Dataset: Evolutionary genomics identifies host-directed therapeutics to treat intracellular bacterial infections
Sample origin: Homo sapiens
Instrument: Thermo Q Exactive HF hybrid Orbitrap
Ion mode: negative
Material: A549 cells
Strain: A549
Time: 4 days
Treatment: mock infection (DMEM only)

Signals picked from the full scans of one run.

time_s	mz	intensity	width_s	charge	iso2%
551	301.787	8.8e5	4	-	-
551	356.510	2.8e5	7	2	-
551	1427.193	2.4e5	5	-	-
552	356.496	4.1e5	7	2	-
552	356.746	3.5e5	7	-	-
552	356.760	2.5e5	7	-	-
552	1476.998	9.9e5	10	-	-
552	1426.777	2.7e5	4	-	-
553	1426.817	2.4e5	3	-	-
553	929.743	1.7e5	8	-	-
553	942.755	4.1e5	9	1	-
553	1529.964	3.8e5	8	1	54
553	1463.929	2.4e5	6	1	-
554	670.629	5.5e5	5	1	30
554	1510.958	2.6e5	6	1	-
554	928.740	2.4e5	6	-	-
555	1361.949	2.3e5	6	-	-
555	850.473	5.4e5	5	1	17
555	725.998	5.0e5	7	1	-
555	836.457	4.5e5	5	1	-
555	676.661	4.0e5	5	-	-
555	826.428	2.4e5	4	-	-
556	916.740	1.8e5	4	1	-
556	1532.948	1.8e5	7	1	56
556	712.639	1.4e6	5	1	35
556	719.668	8.4e5	6	-	-
556	760.695	1.9e5	5	-	-
557	1409.947	3.9e5	8	1	-
557	950.434	2.0e5	4	1	-
557	1556.985	2.0e5	6	1	-
557	725.495	5.5e5	7	1	-
558	301.792	6.4e5	4	-	-
558	836.648	3.1e5	4	1	-
558	1390.974	2.9e5	6	1	-
558	1555.980	2.3e5	8	-	-
558	1498.962	1.8e5	8	-	-
558	706.488	3.9e5	6	2	-
559	944.771	2.5e5	9	1	-
559	1517.964	2.3e5	8	1	52
560	707.491	2.2e5	6	-	-
